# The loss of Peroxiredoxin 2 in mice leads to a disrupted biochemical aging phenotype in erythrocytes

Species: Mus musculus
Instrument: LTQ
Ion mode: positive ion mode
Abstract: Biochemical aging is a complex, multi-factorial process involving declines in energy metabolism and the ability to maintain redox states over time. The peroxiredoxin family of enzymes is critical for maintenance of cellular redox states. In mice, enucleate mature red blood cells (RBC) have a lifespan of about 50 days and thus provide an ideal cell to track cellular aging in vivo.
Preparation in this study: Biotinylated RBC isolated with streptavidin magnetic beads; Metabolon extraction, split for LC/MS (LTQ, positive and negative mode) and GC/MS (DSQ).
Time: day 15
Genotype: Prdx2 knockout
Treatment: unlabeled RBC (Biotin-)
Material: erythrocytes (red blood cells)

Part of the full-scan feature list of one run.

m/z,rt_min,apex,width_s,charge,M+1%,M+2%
712.4,4.82,9.5e4,2,-,-,-
707.2,4.82,9.0e4,2,-,-,-
608.3,4.83,4.9e5,2,-,-,-
735.1,4.83,4.1e5,2,1,72,-
727.2,4.83,3.6e5,2,-,-,-
726.3,4.83,3.4e5,2,-,-,-
609.9,4.83,2.0e5,1,-,-,-
723.1,4.83,1.6e5,2,-,-,-
731.7,4.83,1.6e5,2,-,-,-
612.8,4.83,1.5e5,2,-,-,-
904.5,4.83,1.2e5,2,1,60,-
721.3,4.83,1.1e5,2,-,-,-
448.0,4.83,1.0e5,2,1,32,26
914.5,4.83,8.6e4,2,-,-,-
611.8,4.83,7.7e4,3,-,-,-
603.2,4.83,7.3e4,3,-,-,-
621.7,4.83,7.2e4,2,-,-,-
623.8,4.83,3.7e5,2,1,61,22
622.9,4.83,3.7e5,2,-,-,-
752.7,4.83,3.6e5,1,-,-,-
744.8,4.83,3.1e5,2,1,73,28
743.8,4.83,2.9e5,2,-,-,-
634.9,4.83,1.5e5,3,-,-,-
620.2,4.83,1.4e5,2,-,-,-
639.2,4.83,1.3e5,2,1,48,-
740.3,4.83,1.3e5,2,-,-,-
742.4,4.83,1.1e5,2,-,-,-
619.2,4.83,9.0e4,3,-,-,-
936.3,4.83,8.3e4,2,-,-,-
739.0,4.83,7.9e4,2,-,-,-
730.2,4.83,7.7e4,2,-,-,-
637.6,4.84,4.9e5,2,-,-,-
630.3,4.84,4.3e5,2,1,65,-
638.5,4.84,3.9e5,3,-,-,-
645.8,4.84,3.7e5,2,1,57,11
761.5,4.84,3.2e5,1,-,-,-
762.4,4.84,2.6e5,2,1,75,25
632.2,4.84,2.5e5,2,1,34,-
627.6,4.84,2.0e5,2,1,23,-
745.3,4.84,1.8e5,2,-,-,-
758.0,4.84,1.3e5,2,-,-,-
635.8,4.84,1.0e5,2,-,-,-
640.9,4.84,9.5e4,2,-,-,-
549.6,4.84,8.6e4,2,-,-,-
756.1,4.84,7.7e4,3,-,-,-
947.3,4.84,7.3e4,1,-,-,-
645.2,4.85,4.4e5,2,-,-,-
652.3,4.85,3.4e5,2,1,59,-
779.1,4.85,2.5e5,2,-,-,-
653.1,4.85,2.2e5,3,1,52,-
788.9,4.85,1.6e5,2,1,66,17
649.5,4.85,1.4e5,2,1,61,-
568.0,4.85,1.2e5,2,-,-,-
642.6,4.85,1.2e5,2,-,-,-
766.8,4.85,1.2e5,1,1,44,-
569.5,4.85,1.1e5,2,-,-,-
643.8,4.85,1.1e5,2,-,-,-
562.2,4.85,1.1e5,2,-,-,-
634.4,4.85,1.0e5,2,-,-,-
648.4,4.85,9.8e4,3,-,-,-
563.3,4.85,8.3e4,2,-,-,-
659.7,4.85,3.4e5,2,1,52,-
675.2,4.85,2.5e5,3,-,-,-
667.0,4.85,2.3e5,2,-,-,-
667.9,4.85,1.8e5,2,-,-,-
574.4,4.85,1.8e5,2,-,-,-
796.7,4.85,1.7e5,2,1,48,-
656.6,4.85,1.5e5,2,1,18,-
581.4,4.85,1.5e5,2,-,-,-
662.8,4.85,1.4e5,2,-,-,-
575.2,4.85,1.4e5,2,-,-,-
664.1,4.85,1.3e5,2,-,-,-
805.6,4.85,1.3e5,2,-,-,-
582.3,4.85,1.2e5,2,-,-,-
587.9,4.85,1.0e5,2,-,-,-
669.3,4.85,9.4e4,2,-,-,-
394.5,4.85,9.1e4,10,-,-,-
655.5,4.85,7.8e4,2,-,-,-
670.3,4.85,7.4e4,2,-,-,-
793.2,4.85,7.2e4,1,-,-,-
593.3,4.86,2.6e5,2,1,45,18
681.6,4.86,2.3e5,2,1,67,-
674.4,4.86,1.9e5,3,-,-,-
814.4,4.86,1.8e5,2,1,58,27
586.7,4.86,1.2e5,3,-,-,-
806.5,4.86,1.2e5,1,-,-,-
689.9,4.86,1.2e5,2,-,-,-
686.1,4.86,9.4e4,2,-,-,-
671.4,4.86,9.2e4,2,1,40,-
832.1,4.86,9.1e4,1,1,60,-
588.5,4.86,7.6e4,2,-,-,-
606.8,4.87,1.7e5,2,-,-,-
696.3,4.87,1.6e5,2,-,-,-
697.2,4.87,1.5e5,2,1,26,-
605.9,4.87,1.3e5,2,-,-,-
599.9,4.87,1.2e5,3,-,-,-
703.9,4.87,1.2e5,3,-,-,-
599.4,4.87,1.2e5,2,-,-,-
612.2,4.87,1.1e5,2,-,-,-
711.0,4.87,1.1e5,2,-,-,-
711.9,4.87,1.1e5,1,-,-,-
600.8,4.87,1.0e5,2,-,-,-
704.5,4.87,9.9e4,3,-,-,-
186.2,4.89,5.0e5,2,1,17,-
288.3,4.89,3.9e5,2,1,23,-
418.3,4.90,9.5e4,2,-,-,-
403.9,4.91,1.0e5,1,1,21,-
225.2,4.92,1.3e5,2,-,-,-
288.3,4.93,2.8e6,1,1,19,2
344.3,4.93,1.7e5,2,1,27,-
542.2,4.94,7.5e4,2,1,32,16
547.3,4.94,7.2e4,2,1,34,-
244.3,4.95,1.5e5,2,-,-,-
377.3,4.95,7.8e4,3,1,24,-
347.0,4.97,1.5e5,2,1,27,15
346.0,4.97,1.3e5,2,-,-,-
394.4,4.99,8.8e4,5,-,-,-
332.3,5.03,1.2e5,2,-,-,-
316.4,5.04,9.8e5,2,1,24,3
248.0,5.04,2.0e5,2,1,22,16
231.1,5.04,1.1e5,2,-,-,-
292.0,5.04,4.7e5,2,1,15,-
297.2,5.04,2.1e5,2,1,24,-
372.3,5.04,1.5e5,1,1,30,-
272.3,5.05,8.8e4,3,-,-,-
300.2,5.06,9.6e5,2,1,22,-
269.2,5.06,1.7e5,2,-,-,-
263.9,5.06,1.7e5,2,1,23,-
398.3,5.06,1.2e5,2,-,-,-
232.1,5.07,2.9e5,2,1,22,-
215.1,5.07,1.1e5,2,-,-,-
302.3,5.08,1.3e6,1,1,21,4
411.2,5.08,7.5e4,5,-,-,-
424.3,5.08,3.3e5,2,1,33,-
254.1,5.08,1.4e5,2,-,-,-
448.4,5.08,1.2e5,2,1,35,-
291.2,5.08,1.0e5,2,-,-,-
286.0,5.08,8.2e4,2,-,-,-
431.9,5.10,3.1e6,1,1,24,5
437.2,5.10,6.3e5,1,1,30,-
474.1,5.10,2.1e5,1,1,36,-
446.2,5.10,1.0e5,2,1,38,-
851.9,5.10,7.4e4,3,1,41,-
234.0,5.10,9.2e4,4,-,-,-
400.4,5.11,1.6e6,1,1,26,5
239.2,5.11,9.2e4,2,-,-,-
426.4,5.12,1.1e6,1,1,29,-
422.2,5.12,7.9e4,2,-,-,-
417.2,5.12,3.4e5,2,1,35,-
416.1,5.12,1.6e5,2,-,-,-
421.2,5.12,7.5e4,2,-,-,-
262.0,5.14,2.9e6,2,1,14,2
245.0,5.14,1.0e6,1,-,-,-
267.2,5.14,6.5e5,2,1,17,-
684.9,5.14,1.8e5,2,1,33,-
435.8,5.14,1.0e5,3,-,-,-
367.3,5.15,1.3e5,2,-,-,-
362.1,5.15,1.1e5,3,-,-,-
216.1,5.15,8.1e4,3,-,-,-
244.3,5.15,7.9e4,4,-,-,-
428.4,5.15,4.8e5,2,1,27,-
403.8,5.15,2.6e5,3,-,-,-
387.2,5.15,1.6e5,2,-,-,-
411.5,5.15,1.1e5,10,-,-,-
409.2,5.15,8.3e4,3,-,-,-
277.9,5.16,2.4e6,2,1,15,2
283.2,5.16,1.2e6,2,1,19,4
277.3,5.16,4.7e5,2,-,-,-
419.0,5.16,4.3e5,5,-,-,-
228.4,5.16,3.8e5,2,-,-,-
260.0,5.16,9.8e4,2,-,-,-
276.2,5.16,7.2e4,3,-,-,-
246.0,5.17,3.7e6,2,1,15,2
229.1,5.17,1.1e6,2,1,17,-
251.2,5.17,3.4e5,2,1,14,-
700.7,5.17,1.0e5,2,-,-,-
468.5,5.17,7.5e4,2,1,30,22
762.3,5.17,2.7e5,2,1,48,-
472.3,5.18,7.6e4,2,1,11,-
354.2,5.19,1.5e7,2,1,19,3
359.3,5.19,5.0e6,2,1,18,4
336.9,5.19,6.0e5,1,1,20,-
336.2,5.19,7.2e4,5,-,-,-
384.2,5.19,2.5e5,3,-,-,-
732.3,5.19,1.8e5,2,1,46,-
389.4,5.19,1.7e5,2,1,32,-
375.3,5.19,8.6e4,3,-,-,-
324.3,5.20,2.1e7,2,1,23,3
346.3,5.20,2.4e6,2,1,23,4
647.1,5.20,1.6e6,2,1,33,-
669.2,5.20,1.4e6,2,1,29,16
377.5,5.20,4.4e5,2,-,-,-
345.4,5.20,3.0e5,2,-,-,-
322.3,5.20,2.7e5,2,-,-,-
764.2,5.20,2.6e5,4,1,34,22
668.3,5.21,3.5e5,1,-,-,-
778.0,5.21,2.5e5,3,-,-,-
646.4,5.21,2.3e5,2,-,-,-
382.9,5.21,2.0e5,2,-,-,-
417.3,5.21,1.6e5,6,-,-,-
768.3,5.21,1.0e5,2,1,40,-
321.3,5.21,9.7e4,2,-,-,-
746.3,5.21,9.1e5,2,1,41,16
777.5,5.21,8.7e4,3,-,-,-
376.3,5.21,7.1e4,3,-,-,-
276.1,5.22,1.0e5,2,1,26,-
366.4,5.23,7.5e4,5,-,-,-
367.3,5.24,1.6e5,2,-,-,-
297.3,5.24,1.3e5,2,1,28,-
760.3,5.24,1.1e5,2,1,40,-
291.9,5.24,1.0e5,2,-,-,-
260.1,5.25,1.8e5,2,1,24,-
362.1,5.25,1.1e5,2,-,-,-
243.2,5.25,9.5e4,2,-,-,-
792.3,5.25,9.1e4,12,-,-,-
413.3,5.25,7.3e4,6,1,41,-
546.2,5.26,1.1e5,2,1,47,-
445.3,5.26,1.7e5,6,1,33,-
368.3,5.26,1.4e5,2,1,24,-
774.3,5.26,1.3e5,2,1,53,20
272.1,5.26,7.7e4,2,-,-,-
423.1,5.27,5.3e5,4,1,26,-
329.8,5.28,8.7e5,1,1,17,-
322.3,5.28,2.1e5,2,-,-,-
335.2,5.28,2.0e5,2,1,37,25
313.0,5.28,1.9e5,2,1,26,-
372.0,5.28,1.1e5,2,1,37,-
862.9,5.29,2.9e5,5,1,56,22
752.5,5.29,1.2e5,3,1,36,-
481.9,5.29,8.7e4,4,1,42,-
747.5,5.29,7.2e4,2,1,66,-
863.0,5.29,2.6e5,4,1,63,25
477.9,5.29,2.2e5,5,1,32,-
439.4,5.29,1.9e5,2,-,-,-
852.6,5.29,1.5e5,3,-,-,-
450.1,5.29,7.2e4,9,-,-,-
227.2,5.29,7.2e4,2,-,-,-
419.1,5.30,1.4e6,5,1,25,10
279.1,5.30,6.6e5,2,1,17,-
859.0,5.30,5.6e5,4,1,47,19
435.6,5.30,4.1e5,2,1,24,12
441.3,5.30,4.1e5,6,-,-,-
853.5,5.30,2.7e5,4,1,51,21
857.5,5.30,1.6e5,4,-,-,-
835.1,5.30,1.5e5,6,1,47,27
434.3,5.30,1.4e5,6,-,-,-
718.9,5.30,1.4e5,1,1,27,-
376.1,5.30,1.3e5,3,-,-,-
301.2,5.30,1.3e5,2,-,-,-
338.0,5.30,1.2e5,2,-,-,-
386.2,5.30,1.1e5,3,-,-,-
274.2,5.31,2.9e5,2,1,24,-
399.2,5.31,2.1e5,2,-,-,-
257.1,5.31,2.0e5,2,1,22,-
311.3,5.31,1.4e5,2,-,-,-
422.5,5.31,1.0e5,5,-,-,-
442.3,5.32,1.3e5,6,-,-,-
400.1,5.35,4.8e5,2,-,-,-
381.3,5.35,1.3e5,3,-,-,-
290.0,5.35,2.2e5,2,1,26,30
405.3,5.35,1.6e5,2,-,-,-
401.3,5.36,2.2e5,4,1,36,14
410.3,5.36,8.4e4,4,-,-,-
396.1,5.37,7.8e5,3,1,25,8
550.7,5.37,1.7e5,1,-,-,-
300.1,5.37,9.2e4,7,-,-,-
130.2,5.37,8.1e4,26,-,-,-
380.2,5.37,2.0e5,2,-,-,-
385.3,5.37,1.1e5,2,-,-,-
344.1,5.37,1.0e5,2,-,-,-
288.2,5.37,8.6e4,2,-,-,-
520.2,5.38,3.6e5,2,1,28,-
304.1,5.38,2.2e5,2,1,33,-
302.1,5.38,9.9e4,2,-,-,-
768.4,5.39,8.3e4,9,-,-,-
214.3,5.40,2.8e5,2,1,21,-
804.5,5.40,1.0e5,4,1,66,-
414.2,5.40,7.2e4,2,-,-,-
352.1,5.41,2.0e5,2,-,-,-
348.1,5.41,9.1e4,2,-,-,-
472.1,5.41,4.9e5,2,1,31,7
477.4,5.41,1.9e5,2,-,-,-
380.2,5.42,2.7e5,2,-,-,-
782.4,5.42,1.6e5,4,1,57,26
411.9,5.42,1.5e5,6,-,-,-
400.2,5.42,1.2e5,2,-,-,-
526.2,5.43,1.3e6,1,1,32,-
548.3,5.43,1.9e5,2,1,48,-
568.4,5.43,1.0e5,1,1,30,-
544.3,5.43,5.7e5,1,1,34,-
470.2,5.43,2.4e5,1,1,30,-
566.3,5.43,1.5e5,2,1,33,-
444.1,5.43,9.5e4,4,-,-,-
475.3,5.43,7.4e4,2,-,-,-
502.1,5.44,3.1e6,2,1,28,5
524.3,5.44,4.5e5,2,-,-,-
525.5,5.44,2.6e5,3,-,-,-
460.3,5.44,1.1e5,2,1,33,-
720.4,5.44,9.9e4,6,1,49,-
520.3,5.44,6.8e5,2,1,30,7
542.3,5.45,2.2e5,2,1,35,-
478.1,5.45,2.1e5,2,1,32,12
318.1,5.45,1.2e5,4,1,34,-
766.4,5.45,9.3e4,2,1,35,-
426.1,5.46,3.2e5,3,-,-,-
654.0,5.46,1.4e5,1,1,49,-
812.4,5.46,1.3e5,10,-,-,-
722.5,5.46,1.2e5,3,-,-,-
637.2,5.46,8.3e4,2,1,46,-
414.1,5.46,7.9e5,2,1,27,6
528.2,5.46,4.8e5,2,1,29,21
590.3,5.46,2.7e5,2,1,28,11
634.4,5.46,1.7e5,3,1,52,25
678.4,5.46,1.2e5,2,1,50,-
550.3,5.46,8.3e4,2,-,-,-
425.4,5.46,8.0e4,2,-,-,-
458.2,5.47,5.8e5,2,1,33,-
419.3,5.47,3.9e5,3,-,-,-
463.4,5.47,3.2e5,2,1,27,-
546.3,5.47,2.6e5,2,1,46,-
507.4,5.47,2.0e5,2,1,28,17
382.2,5.47,1.9e5,1,-,-,-
551.4,5.47,1.1e5,2,1,51,-
431.3,5.47,9.0e4,4,-,-,-
383.3,5.47,8.6e4,2,-,-,-
323.5,5.48,4.0e5,2,-,-,-
370.2,5.48,2.1e5,2,1,28,-
322.3,5.48,9.4e4,2,-,-,-
375.3,5.48,9.1e4,3,-,-,-
307.0,5.48,1.4e6,2,1,20,5
470.1,5.48,7.0e5,1,1,26,-
329.2,5.48,3.8e5,2,-,-,-
365.8,5.48,3.3e5,2,-,-,-
475.3,5.48,1.1e5,2,-,-,-
102.2,5.50,3.3e5,21,-,-,-
504.2,5.50,1.6e5,2,1,34,-
828.6,5.50,1.4e5,1,1,52,-
411.0,5.50,9.4e4,7,-,-,-
302.2,5.50,7.4e4,2,-,-,-
496.3,5.51,8.8e5,2,1,28,-
428.1,5.51,8.6e5,2,1,25,6
518.3,5.51,2.6e5,2,1,30,-
420.1,5.51,1.9e5,2,1,29,-
361.5,5.51,1.4e5,2,-,-,-
425.4,5.51,1.2e5,2,-,-,-
472.2,5.51,1.0e5,2,-,-,-
453.5,5.51,7.8e4,3,-,-,-
454.1,5.52,3.0e5,2,1,32,-
427.3,5.52,1.8e5,6,-,-,-
433.4,5.52,1.7e5,3,1,41,-
394.5,5.52,1.5e5,8,-,-,-
362.1,5.53,3.8e5,3,1,21,-
722.2,5.53,1.1e5,3,1,56,30
161.0,5.53,7.2e4,27,-,-,-
522.3,5.54,4.0e5,2,1,26,-
345.1,5.54,1.4e5,3,-,-,-
367.3,5.54,1.2e5,3,-,-,-
530.2,5.54,1.4e6,2,1,35,7
544.3,5.54,6.2e5,2,1,31,-
480.2,5.54,5.0e5,2,1,29,7
680.1,5.54,2.7e5,3,1,47,20
663.4,5.54,2.6e5,3,1,43,16
552.3,5.54,2.6e5,2,1,29,-
834.5,5.54,1.6e5,2,1,75,-
332.1,5.54,1.2e5,2,-,-,-
648.4,5.54,1.0e5,2,1,26,-
594.4,5.54,1.0e5,2,1,31,-
756.5,5.55,1.6e6,2,1,42,13
518.3,5.55,1.1e6,1,1,27,7
768.5,5.55,5.1e5,2,1,37,13
837.6,5.55,3.7e5,2,1,59,17
464.2,5.55,3.4e5,3,1,29,13
815.5,5.55,2.5e5,4,-,-,-
816.5,5.55,2.3e5,2,1,32,-
469.4,5.55,1.4e5,2,1,34,-
391.1,5.55,1.3e5,17,-,-,-
832.5,5.55,1.0e5,2,1,55,-
746.5,5.55,1.0e5,6,1,43,-
824.5,5.55,1.0e5,3,1,43,-
685.5,5.55,8.7e4,2,1,56,-
243.2,5.55,7.4e4,2,-,-,-
496.4,5.55,1.1e6,2,1,30,6
464.1,5.55,2.8e5,4,1,36,17
356.2,5.55,1.3e5,3,1,28,-
340.2,5.56,8.2e4,2,-,-,-
292.2,5.57,8.7e4,1,-,-,-
442.1,5.57,2.1e6,2,1,24,4
447.3,5.57,2.7e5,2,1,31,-
484.0,5.57,9.1e4,2,-,-,-
522.4,5.58,2.0e5,2,1,30,-
734.4,5.61,1.7e6,6,1,42,13
806.4,5.61,1.6e5,5,1,59,30
725.5,5.61,8.5e4,4,1,54,20
706.5,5.61,7.6e4,4,1,62,-
703.4,5.63,3.2e5,4,1,42,12
731.4,5.63,9.0e4,5,-,-,-
439.2,5.63,3.7e5,3,1,27,-
897.5,5.63,1.3e5,2,-,-,-
723.6,5.63,7.7e4,2,-,-,-
456.2,5.64,9.4e6,2,1,26,5
